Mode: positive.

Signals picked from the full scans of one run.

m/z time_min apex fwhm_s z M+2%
533.386 7.94 1.3e4 50 - -
653.316 7.94 1.0e4 3 1 -
184.985 7.94 1.6e4 21 - -
472.360 7.94 6.8e3 11 - -
141.984 7.95 3.7e4 24 - -
261.130 7.95 7.6e3 6 - -
667.558 7.95 7.2e3 3 1 -
428.336 7.96 8.1e3 8 - -
404.315 7.96 7.6e3 3 - -
166.106 7.96 6.4e3 4 - -
604.434 7.96 5.5e3 10 - -
825.475 7.96 5.3e3 17 - -
125.084 7.96 1.7e4 24 - -
427.304 7.96 6.6e3 35 - -
494.763 7.97 2.4e4 3 1 -
322.347 7.97 1.9e4 4 1 -
473.296 7.98 2.1e4 4 1 -
516.572 7.98 2.0e4 3 - -
494.877 7.98 1.1e4 2 - -
340.357 7.98 7.1e3 3 - -
611.536 7.99 8.0e3 4 1 -
558.387 7.99 1.9e4 4 1 -
370.331 8.00 6.5e3 3 - -
393.209 8.01 1.3e4 2 - -
256.262 8.01 1.2e4 1 - -
310.309 8.01 8.8e3 1 - -
366.373 8.01 8.6e3 2 - -
371.224 8.01 6.0e3 2 - -
377.241 8.01 4.0e4 3 1 4
387.196 8.01 9.0e3 3 1 -
354.284 8.01 6.9e3 29 - -
445.229 8.01 6.5e3 2 - -
315.268 8.01 5.4e3 3 - -
389.197 8.02 4.0e4 3 1 33
562.420 8.02 2.2e4 4 1 -
564.340 8.02 1.4e4 3 - -
520.607 8.02 8.6e3 3 - -
835.655 8.02 5.5e3 14 - -
675.540 8.02 2.8e4 16 1 -
540.337 8.02 7.9e3 4 - -
359.238 8.02 6.1e3 12 - -
478.364 8.02 5.6e3 3 - -
540.536 8.03 2.3e4 4 1 -
217.104 8.03 7.3e3 4 - -
355.284 8.03 7.0e3 4 - -
733.555 8.03 8.0e3 9 - -
744.594 8.04 7.7e3 29 - -
522.388 8.05 1.7e4 8 1 -
104.107 8.07 1.9e4 5 - -
603.385 8.07 6.5e3 3 - -
395.219 8.08 4.1e4 3 1 37
393.217 8.08 7.1e3 4 1 -
867.539 8.09 2.8e4 23 1 9
625.548 8.09 1.1e4 6 1 -
701.560 8.09 1.1e4 4 - -
430.330 8.09 1.1e4 3 1 -
354.193 8.09 8.9e3 2 - -
501.332 8.09 7.6e3 8 1 -
381.299 8.09 9.9e3 3 - -
893.554 8.09 8.5e3 23 1 27
702.552 8.09 5.6e3 8 - -
474.272 8.10 1.3e4 3 - -
396.345 8.12 1.3e4 4 1 -
546.389 8.13 3.4e4 4 1 -
440.311 8.13 1.3e4 4 1 -
421.285 8.13 1.0e4 5 1 -
418.333 8.13 5.7e3 3 - -
584.403 8.13 3.5e4 3 1 -
610.419 8.13 2.5e4 3 1 -
339.181 8.13 2.0e4 2 - -
588.429 8.13 1.2e4 5 1 -
855.559 8.13 7.2e3 5 1 -
822.528 8.13 6.9e3 8 - -
738.529 8.13 6.1e3 5 1 -
405.260 8.14 4.1e4 62 - -
568.373 8.14 3.1e4 3 1 -
681.575 8.14 2.8e4 3 1 -
741.537 8.14 2.6e4 7 - -
836.610 8.14 2.6e4 5 - -
380.209 8.14 2.2e4 6 1 43
835.656 8.14 2.1e4 4 - -
764.547 8.14 1.7e4 4 1 -
729.525 8.14 1.4e4 4 1 -
701.553 8.14 1.4e4 8 - -
848.537 8.14 1.3e4 6 1 -
544.369 8.14 1.3e4 9 - -
661.536 8.14 7.4e3 10 1 -
341.177 8.14 7.3e3 4 - -
750.531 8.14 6.3e3 6 - -
542.485 8.14 6.1e3 4 1 -
305.156 8.14 6.1e3 82 - -
481.265 8.14 5.4e3 4 - -
581.364 8.14 4.0e4 13 1 6
794.586 8.14 4.0e4 5 1 57
782.955 8.14 3.7e4 4 - -
808.867 8.14 3.7e4 3 1 6
666.481 8.14 3.4e4 4 1 16
783.210 8.14 2.8e4 3 - -
742.541 8.14 2.5e4 6 - -
876.566 8.14 2.5e4 7 1 28
788.621 8.14 2.3e4 3 - -
469.228 8.14 2.2e4 3 1 -
816.583 8.14 2.1e4 4 1 -
803.522 8.14 1.7e4 4 - -
752.525 8.14 1.6e4 5 - -
793.546 8.14 1.5e4 6 - -
465.236 8.14 1.5e4 6 - -
301.074 8.14 1.4e4 12 1 -
726.040 8.14 1.4e4 3 - -
858.592 8.14 1.3e4 4 1 -
780.835 8.14 1.2e4 3 - -
753.579 8.14 1.1e4 4 - -
818.593 8.14 1.1e4 5 1 28
327.225 8.14 9.6e3 5 1 -
437.194 8.14 9.6e3 8 1 -
749.508 8.14 9.5e3 4 - -
567.366 8.14 8.8e3 3 - -
454.343 8.14 8.1e3 3 - -
713.442 8.14 8.0e3 15 1 -
337.103 8.14 7.5e3 12 - -
283.261 8.14 7.4e3 6 - -
772.505 8.14 6.7e3 6 1 -
882.490 8.14 6.3e3 33 - -
670.419 8.14 6.0e3 13 - -
643.256 8.14 5.4e3 8 - -
800.520 8.14 5.3e3 7 - -
740.553 8.15 2.8e4 4 - -
625.390 8.15 2.8e4 13 1 9
413.266 8.15 2.5e4 13 1 -
483.243 8.15 2.3e4 4 1 -
651.567 8.15 2.3e4 3 1 -
790.564 8.15 2.0e4 5 1 -
361.234 8.15 2.0e4 34 - -
854.558 8.15 1.9e4 5 - -
461.264 8.15 1.7e4 5 1 -
563.231 8.15 1.6e4 4 - -
792.583 8.15 1.5e4 4 - -
824.538 8.15 1.4e4 8 - -
247.241 8.15 1.2e4 5 1 -
652.563 8.15 9.8e3 3 - -
378.208 8.15 9.7e3 6 1 -
511.219 8.15 9.6e3 4 1 -
721.474 8.15 6.6e3 5 - -
463.211 8.15 6.3e3 3 - -
577.515 8.15 6.1e3 6 - -
495.469 8.15 6.0e3 3 - -
747.488 8.15 5.9e3 6 1 -
343.283 8.15 5.3e3 3 - -
774.536 8.15 6.6e3 5 - -
814.566 8.15 6.1e3 4 - -
702.562 8.16 6.2e3 9 - -
169.025 8.17 6.8e3 12 - -
283.265 8.17 6.5e3 3 - -
433.270 8.17 4.2e4 14 1 5
339.288 8.17 2.1e4 15 1 -
719.624 8.17 1.7e4 2 1 16
349.182 8.17 5.4e3 48 - -
719.632 8.18 1.6e4 3 1 17
565.441 8.18 6.5e3 5 - -
612.434 8.18 4.2e4 3 1 10
359.239 8.18 8.3e3 47 - -
421.270 8.18 5.3e3 3 - -
365.300 8.19 7.6e3 3 - -
590.453 8.20 1.7e4 5 1 -
344.296 8.20 6.2e3 3 - -
125.082 8.21 1.5e4 3 - -
310.309 8.21 3.3e4 12 1 -
136.021 8.22 6.8e3 170 - -
284.295 8.22 3.5e4 4 1 -
199.036 8.22 5.2e3 3 - -
383.203 8.23 1.4e4 23 - -
220.026 8.24 5.4e3 7 - -
236.073 8.24 7.3e3 3 - -
196.314 8.24 6.4e3 37 - -
197.173 8.25 2.3e4 98 - -
357.137 8.26 8.5e3 77 - -
425.213 8.26 1.2e4 39 - -
610.577 8.28 5.3e3 4 1 -
336.324 8.29 3.6e4 3 1 -
319.298 8.29 5.5e3 3 1 -
217.104 8.30 8.9e3 12 - -
568.429 8.30 6.6e3 3 1 -
299.139 8.31 2.7e4 3 1 -
607.251 8.31 1.0e4 3 1 -
584.259 8.31 9.4e3 3 - -
585.267 8.31 8.8e3 3 1 -
833.587 8.31 5.8e3 4 - -
706.591 8.32 5.3e3 8 - -
354.284 8.32 7.7e3 37 - -
220.023 8.33 5.4e3 6 - -
149.082 8.33 5.6e3 40 - -
343.292 8.34 6.1e3 3 - -
665.461 8.35 6.2e3 17 - -
341.303 8.36 1.6e4 3 1 -
428.336 8.36 6.7e3 8 1 -
768.575 8.36 5.5e3 10 - -
312.089 8.37 6.2e3 4 - -
686.435 8.37 5.8e3 13 1 -
247.167 8.37 5.2e3 2 - -
633.146 8.38 8.9e3 3 - -
